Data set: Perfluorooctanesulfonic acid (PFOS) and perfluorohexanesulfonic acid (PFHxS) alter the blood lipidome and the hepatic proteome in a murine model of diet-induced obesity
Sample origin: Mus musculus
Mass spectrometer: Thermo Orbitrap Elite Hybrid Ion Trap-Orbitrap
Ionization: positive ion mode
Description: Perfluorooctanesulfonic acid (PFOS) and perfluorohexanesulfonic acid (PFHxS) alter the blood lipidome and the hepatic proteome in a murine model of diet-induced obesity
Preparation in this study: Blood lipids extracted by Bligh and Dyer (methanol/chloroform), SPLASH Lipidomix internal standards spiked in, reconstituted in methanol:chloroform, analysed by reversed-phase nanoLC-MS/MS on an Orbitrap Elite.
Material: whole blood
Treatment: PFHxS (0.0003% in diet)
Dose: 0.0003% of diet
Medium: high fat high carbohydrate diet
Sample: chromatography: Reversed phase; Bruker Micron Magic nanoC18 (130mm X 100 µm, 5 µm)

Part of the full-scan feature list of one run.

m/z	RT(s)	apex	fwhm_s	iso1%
886.522	1450	1.3e3	86	-
590.769	1450	1.2e3	24	-
613.273	1450	1.2e3	22	-
563.282	1454	6.2e3	35	51
574.273	1454	2.5e3	36	47
596.255	1454	2.5e3	39	44
585.264	1454	1.4e3	48	-
593.246	1454	1.3e3	63	-
434.759	1459	2.8e4	17	41
426.246	1459	2.8e4	17	39
437.237	1459	1.6e4	17	34
448.228	1459	1.4e4	17	44
445.750	1459	9.3e3	17	43
445.219	1459	5.9e3	12	42
868.511	1459	5.9e3	17	-
443.273	1459	5.8e3	17	60
851.484	1459	3.2e3	17	-
720.409	1459	2.1e3	47	-
360.032	1459	1.8e3	54	-
873.466	1459	1.7e3	17	-
499.197	1459	1.3e3	21	-
595.841	1459	1.1e3	40	-
452.870	1462	3.1e3	24	-
414.762	1467	3.5e3	15	-
406.249	1467	3.4e3	15	-
613.313	1467	3.1e3	38	65
979.529	1467	1.8e3	52	55
562.343	1471	2.7e4	22	58
564.290	1471	1.6e4	19	51
593.808	1471	9.4e3	33	58
602.322	1471	6.5e3	37	53
913.521	1471	5.1e3	58	38
618.268	1471	3.7e3	31	49
431.225	1471	3.3e3	14	-
572.276	1471	2.4e3	17	-
607.277	1471	2.2e3	28	64
935.503	1471	2.1e3	70	56
615.790	1471	2.0e3	37	68
615.260	1471	1.9e3	32	-
1089.626	1471	1.4e3	14	-
